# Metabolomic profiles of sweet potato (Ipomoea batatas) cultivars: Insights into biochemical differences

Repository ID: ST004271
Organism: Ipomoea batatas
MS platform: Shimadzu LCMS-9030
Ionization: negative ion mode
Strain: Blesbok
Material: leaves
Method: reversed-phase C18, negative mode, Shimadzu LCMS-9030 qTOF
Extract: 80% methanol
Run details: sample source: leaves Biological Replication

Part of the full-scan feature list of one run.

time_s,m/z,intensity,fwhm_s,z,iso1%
245,779.319,1.5e3,3,1,38
245,610.212,1.3e3,3,-,-
245,469.219,1.0e3,2,-,-
245,417.214,3.0e3,5,1,28
245,501.235,2.5e3,18,-,-
245,589.247,2.4e3,6,1,34
245,437.145,1.6e3,3,-,-
245,501.140,1.6e3,6,-,-
245,751.231,1.2e3,4,-,-
245,587.235,1.2e3,7,-,-
245,516.259,1.1e3,2,-,-
245,563.214,1.0e3,4,-,-
245,651.230,9.8e2,4,-,-
245,269.089,2.8e3,5,-,-
245,515.264,2.8e3,4,-,-
245,791.354,2.7e3,4,-,-
245,636.239,2.2e3,6,-,-
245,457.209,1.5e3,8,1,37
245,566.218,1.2e3,2,-,-
245,469.172,1.0e3,4,-,-
245,387.166,9.3e2,4,-,-
245,763.238,8.8e2,2,-,-
245,524.204,8.6e2,5,-,-
246,545.262,2.5e3,5,1,36
246,793.365,1.4e3,4,-,-
246,879.371,1.4e3,3,-,-
246,446.155,1.4e3,5,-,-
246,945.251,1.2e3,4,-,-
246,647.142,1.1e3,4,-,-
246,801.339,3.1e3,3,1,47
246,547.219,2.3e3,4,-,-
246,967.272,1.7e3,4,-,-
246,413.146,1.5e3,5,-,-
246,565.194,1.3e3,8,-,-
246,567.119,1.1e3,7,-,-
246,697.215,1.0e3,6,-,-
246,839.324,8.8e2,3,-,-
246,590.252,8.6e2,4,-,-
246,625.155,1.6e3,7,-,-
246,792.358,1.2e3,4,-,-
246,557.170,1.0e3,3,-,-
246,789.247,9.7e2,2,-,-
246,507.188,9.5e2,11,-,-
246,923.345,8.1e2,2,-,-
246,835.253,1.6e3,3,-,-
246,753.210,1.3e3,5,-,-
246,430.181,7.8e2,4,-,-
247,601.178,2.2e3,4,-,-
247,809.308,1.5e3,4,-,-
247,925.355,1.2e3,4,-,-
247,968.276,9.8e2,3,-,-
247,499.218,9.6e2,8,-,-
247,578.202,9.0e2,1,-,-
247,497.207,3.2e3,4,1,32
247,398.013,1.2e3,1,-,-
247,819.257,1.1e3,4,-,-
247,249.062,1.0e3,4,-,-
247,755.221,8.7e2,3,-,-
247,971.396,8.4e2,3,-,-
247,382.102,8.3e2,2,-,-
247,622.205,8.2e2,4,-,-
247,593.269,1.7e3,2,-,-
247,515.229,1.3e3,1,-,-
247,593.131,1.3e3,6,1,38
247,555.154,9.9e2,3,-,-
247,735.271,8.6e2,4,-,-
247,823.275,2.7e3,4,1,41
247,799.251,2.4e3,3,1,41
247,839.354,1.3e3,3,-,-
247,685.090,1.0e3,3,-,-
247,810.309,9.2e2,3,-,-
247,847.311,7.9e2,3,-,-
247,869.330,2.8e3,4,1,44
247,835.253,1.6e3,3,-,-
247,460.228,1.3e3,10,-,-
247,536.189,1.2e3,3,-,-
247,566.206,9.6e2,1,-,-
247,289.315,9.0e2,2,-,-
248,398.010,2.0e3,5,-,-
248,643.208,1.7e3,5,1,36
248,534.166,1.4e3,2,-,-
248,897.253,1.3e3,3,-,-
248,913.262,1.2e3,4,-,-
248,629.125,9.2e2,4,-,-
248,783.333,8.7e2,4,-,-
248,707.110,1.6e3,3,-,-
248,475.155,1.4e3,9,-,-
248,509.204,1.4e3,4,-,-
248,357.100,1.3e3,6,-,-
248,489.168,1.2e3,6,-,-
248,521.201,8.2e2,4,-,-
248,535.183,2.4e3,7,-,-
248,824.561,1.1e3,4,-,-
248,515.251,3.0e3,1,-,-
248,373.188,2.8e3,5,1,25
248,813.007,1.9e3,4,1,40
248,725.344,1.3e3,2,-,-
248,413.219,1.3e3,5,-,-
248,955.402,1.3e3,4,1,64
248,567.210,1.2e3,14,-,-
248,177.055,1.2e3,4,-,-
248,933.120,1.1e3,4,-,-
248,747.327,1.0e3,3,-,-
248,641.249,9.8e2,3,-,-
248,395.229,8.9e2,2,-,-
249,411.167,2.3e3,5,-,-
249,893.184,1.7e3,4,1,50
249,893.329,1.1e3,4,1,59
249,555.209,1.1e3,7,-,-
249,395.217,8.3e2,2,-,-
249,975.226,1.2e3,4,-,-
249,708.302,1.1e3,4,-,-
249,999.226,8.1e2,2,-,-
249,823.558,2.2e3,5,-,-
249,316.055,2.2e3,5,-,-
249,553.134,1.1e3,6,-,-
249,491.161,8.2e2,3,-,-
249,392.993,1.0e3,7,-,-
249,667.318,1.0e3,4,-,-
249,843.314,8.2e2,3,-,-
249,409.208,9.6e2,5,-,-
249,469.217,9.5e2,4,-,-
249,490.165,8.9e2,3,-,-
249,451.072,8.8e2,3,-,-
250,416.990,3.1e3,6,1,23
250,579.283,1.3e3,8,-,-
250,741.238,8.7e2,8,-,-
250,462.996,1.8e3,6,-,-
250,333.110,1.7e3,5,-,-
250,725.246,1.1e3,5,-,-
250,480.177,8.1e2,2,-,-
250,739.231,3.0e3,9,-,-
250,395.142,2.0e3,2,-,-
250,418.191,1.4e3,4,-,-
250,477.181,9.8e2,11,-,-
250,610.208,9.7e2,4,-,-
250,695.294,9.0e2,7,-,-
250,309.102,8.9e2,4,-,-
250,953.386,8.9e2,5,-,-
250,596.309,1.7e3,4,2,60
250,421.201,1.3e3,6,-,-
250,724.233,1.1e3,1,-,-
250,578.196,8.0e2,4,-,-
250,726.348,8.0e2,3,-,-
251,726.514,2.3e3,4,-,-
251,799.287,1.9e3,3,-,-
251,537.256,1.3e3,4,-,-
251,713.606,1.2e3,3,-,-
251,536.254,1.2e3,3,2,59
251,905.182,1.0e3,2,-,-
251,724.808,8.5e2,2,-,-
251,965.602,7.9e2,3,-,-
251,364.177,1.9e3,5,-,-
251,714.638,8.9e2,2,-,-
251,485.165,8.8e2,5,-,-
251,775.474,2.2e3,5,1,44
251,740.234,1.3e3,10,-,-
251,554.198,1.1e3,6,-,-
251,905.188,8.2e2,3,-,-
251,465.266,8.0e2,2,-,-
251,451.207,1.2e3,4,-,-
251,724.611,9.9e2,1,-,-
251,791.492,2.4e3,5,1,59
251,773.497,9.4e2,5,-,-
251,583.205,8.9e2,7,-,-
252,553.195,2.4e3,7,-,-
252,711.398,1.4e3,5,-,-
252,391.198,1.3e3,9,-,-
252,722.225,1.2e3,4,1,57
252,589.230,9.4e2,4,-,-
252,677.326,9.0e2,2,-,-
252,591.206,8.5e2,2,-,-
252,621.287,2.4e3,5,-,-
252,725.350,2.1e3,3,-,-
252,989.623,1.2e3,4,-,-
252,761.265,1.1e3,4,-,-
252,724.625,1.1e3,4,-,-
252,589.237,9.9e2,4,-,-
252,677.292,8.3e2,2,-,-
252,676.272,7.8e2,7,-,-
252,659.273,2.7e3,9,-,-
252,725.344,1.9e3,4,1,30
252,715.274,1.1e3,1,-,-
252,581.257,9.0e2,3,-,-
252,689.247,8.6e2,6,-,-
252,466.181,2.8e3,5,-,-
252,721.221,2.0e3,5,-,-
252,275.114,1.2e3,5,-,-
252,789.484,9.1e2,4,-,-
252,725.106,8.6e2,4,-,-
252,625.191,8.0e2,6,-,-
253,887.452,1.9e3,5,1,50
253,578.270,1.8e3,8,-,-
253,515.220,1.3e3,9,-,-
253,389.255,1.2e3,9,-,-
253,523.220,1.1e3,10,-,-
253,525.235,9.4e2,11,-,-
253,373.260,9.2e2,7,-,-
253,695.366,8.0e2,4,-,-
253,717.479,1.8e3,5,-,-
253,330.135,1.8e3,4,-,-
253,517.230,1.1e3,7,-,-
253,660.276,1.0e3,7,-,-
253,531.116,8.8e2,15,-,-
253,738.219,8.6e2,5,-,-
253,569.225,2.5e3,10,-,-
253,741.498,2.1e3,5,1,39
253,467.187,1.4e3,4,-,-
253,533.206,1.2e3,7,-,-
253,677.249,1.1e3,6,-,-
253,424.170,1.0e3,7,-,-
253,724.648,9.8e2,2,-,-
253,417.066,9.1e2,5,-,-
253,667.290,1.2e3,3,-,-
253,618.229,1.0e3,9,-,-
253,624.243,8.7e2,5,-,-
253,440.154,7.9e2,2,-,-
254,667.285,1.6e3,6,-,-
254,573.238,1.3e3,13,-,-
254,312.120,1.1e3,5,-,-
254,432.203,1.1e3,6,-,-
254,438.146,8.4e2,4,-,-
254,685.249,8.4e2,5,-,-
254,513.202,2.2e3,6,-,-
254,701.280,1.8e3,5,-,-
254,560.187,1.4e3,6,-,-
254,595.278,1.4e3,9,-,-
254,467.214,1.2e3,5,-,-
254,319.167,1.2e3,3,-,-
254,687.266,1.1e3,4,-,-
254,689.285,1.1e3,7,-,-
254,436.233,1.0e3,8,-,-
254,649.308,9.5e2,6,-,-
254,639.266,7.9e2,3,-,-
254,751.284,2.3e3,5,1,49
254,737.215,1.6e3,4,-,-
254,595.205,1.4e3,6,-,-
254,678.156,1.3e3,5,-,-
254,723.672,1.1e3,1,-,-
254,457.246,1.1e3,9,-,-
254,713.301,9.2e2,2,-,-
254,437.147,2.1e3,5,-,-
254,707.292,1.7e3,4,1,41
254,511.256,1.2e3,4,-,-
254,570.228,1.0e3,8,-,-
255,455.160,2.8e3,4,-,-
255,379.120,1.9e3,1,-,-
255,591.209,1.8e3,7,1,33
255,673.253,1.5e3,8,1,56
255,711.289,1.2e3,6,-,-
255,502.239,9.2e2,6,-,-
255,713.606,8.8e2,2,-,-
255,609.314,1.2e3,6,-,-
255,335.117,1.2e3,6,-,-
255,547.221,1.1e3,8,-,-
255,375.275,8.8e2,3,-,-
255,617.225,2.4e3,10,-,-
255,661.253,2.3e3,18,-,-
255,623.329,1.4e3,5,-,-
255,509.205,1.2e3,5,-,-
255,573.293,1.1e3,2,-,-
255,382.014,9.5e2,3,-,-
255,557.261,9.5e2,6,-,-
255,531.226,8.6e2,4,-,-
255,533.240,2.3e3,7,-,-
255,467.139,1.8e3,4,1,34
255,769.242,1.4e3,9,-,-
255,291.091,1.1e3,4,-,-
255,599.282,7.8e2,4,-,-
255,895.143,1.7e3,4,1,52
255,593.224,9.8e2,9,-,-
255,456.163,8.6e2,3,-,-
256,620.245,3.2e3,5,-,-
256,299.056,2.5e3,4,-,-
256,659.237,1.1e3,5,-,-
256,298.988,1.0e3,1,-,-
256,595.144,8.8e2,5,-,-
256,621.310,1.8e3,5,-,-
256,703.264,1.3e3,5,-,-
256,563.309,1.2e3,9,-,-
256,662.255,1.1e3,18,-,-
256,618.267,1.1e3,6,-,-
256,561.275,1.0e3,3,-,-
256,473.231,2.0e3,5,-,-
256,733.287,1.0e3,7,-,-
256,775.287,9.8e2,7,-,-
256,637.289,9.3e2,3,-,-
256,797.287,7.8e2,4,-,-
256,621.285,1.9e3,1,-,-
256,783.257,1.9e3,6,1,60
256,479.197,1.7e3,23,-,-
256,571.238,1.4e3,12,-,-
256,400.996,1.1e3,5,-,-
256,495.191,1.0e3,7,-,-
256,629.228,8.4e2,4,-,-
256,453.223,3.1e3,11,-,-
256,617.263,2.2e3,5,-,-
256,675.268,1.9e3,10,-,-
256,581.217,1.8e3,10,-,-
256,553.229,9.0e2,4,-,-
256,534.244,8.8e2,7,-,-
257,459.261,1.8e3,6,1,33
257,457.175,1.6e3,7,-,-
257,494.212,1.6e3,5,-,-
257,751.231,1.5e3,5,-,-
257,605.318,1.1e3,24,-,-
257,953.185,9.6e2,3,-,-
257,447.001,2.9e3,6,-,-
257,469.176,1.9e3,6,1,33
257,451.211,1.7e3,8,-,-
257,597.220,1.4e3,7,-,-
257,625.420,1.1e3,4,-,-
257,622.212,1.0e3,5,-,-
257,654.351,9.0e2,7,-,-
257,547.314,1.6e3,7,-,-
257,545.203,1.1e3,7,-,-
257,589.195,2.1e3,5,-,-
257,775.229,1.7e3,5,-,-
257,417.251,1.0e3,4,-,-
257,537.328,9.2e2,4,-,-
257,545.298,8.9e2,5,-,-
257,752.235,8.0e2,2,-,-
258,657.257,1.7e3,6,1,48
258,409.119,1.1e3,5,-,-
258,209.118,1.1e3,5,-,-
258,709.898,9.2e2,3,-,-
258,648.222,1.3e3,9,1,59
258,770.305,9.3e2,4,-,-
258,590.199,7.8e2,5,-,-
258,453.172,3.3e3,5,1,31
258,952.682,1.7e3,4,-,-
258,940.800,1.0e3,2,-,-
258,392.206,9.1e2,5,-,-
258,613.242,8.6e2,2,-,-
258,385.027,1.1e3,3,-,-
258,677.284,9.1e2,10,-,-
259,317.143,1.8e3,4,-,-
259,537.225,1.8e3,7,-,-
259,495.213,1.5e3,1,-,-
259,515.227,1.2e3,4,-,-
259,561.198,1.1e3,7,-,-
259,968.669,9.1e2,4,-,-
259,351.050,8.8e2,3,-,-
259,621.253,1.6e3,10,-,-
259,699.269,1.5e3,5,1,46
259,615.245,9.4e2,4,-,-
259,615.173,9.1e2,3,-,-
259,776.232,9.1e2,4,-,-
259,743.259,3.1e3,5,-,-
259,631.241,9.0e2,5,-,-
259,709.395,8.8e2,4,-,-
259,940.850,8.2e2,1,-,-
259,943.648,2.1e3,5,-,-
259,404.971,1.2e3,7,-,-
259,950.825,9.5e2,3,-,-
260,511.183,2.9e3,5,1,29
260,711.360,2.1e3,6,1,44
260,903.668,1.5e3,5,-,-
260,387.204,9.5e2,5,-,-
260,601.192,8.8e2,11,-,-
260,744.262,1.5e3,5,-,-
260,710.349,1.3e3,7,-,-
260,707.330,9.5e2,8,-,-
260,621.221,2.2e3,5,-,-
260,467.194,1.3e3,6,-,-
260,371.032,1.2e3,5,-,-
260,669.276,1.1e3,9,-,-
260,305.062,1.5e3,5,-,-
260,695.277,1.2e3,2,-,-
260,557.201,1.1e3,4,-,-
260,709.345,3.2e3,7,-,-
260,505.230,1.4e3,8,-,-
260,941.792,8.7e2,2,-,-
260,410.028,8.2e2,6,-,-
261,678.235,9.3e2,8,-,-
261,461.203,9.2e2,5,-,-
261,475.155,7.9e2,4,-,-
261,433.208,3.2e3,6,-,-
261,391.197,1.3e3,6,-,-
261,533.298,1.1e3,13,-,-
261,371.139,1.1e3,6,-,-
261,642.267,8.9e2,7,-,-
261,711.268,3.0e3,6,1,45
261,390.193,2.2e3,6,-,-
261,679.297,8.8e2,5,-,-
261,494.212,1.6e3,2,-,-
261,447.225,1.4e3,6,-,-
261,431.211,9.4e2,3,-,-
262,417.214,3.2e3,5,1,26
262,367.153,2.0e3,7,-,-
262,687.233,1.5e3,4,-,-
262,565.238,1.5e3,7,-,-
262,659.267,9.4e2,2,-,-
262,483.201,2.4e3,8,1,43
262,494.230,3.3e3,3,1,47
262,695.270,1.1e3,3,-,-
262,713.274,8.9e2,5,-,-
262,738.286,8.4e2,5,-,-
263,641.263,1.9e3,5,-,-
263,781.272,1.5e3,5,-,-
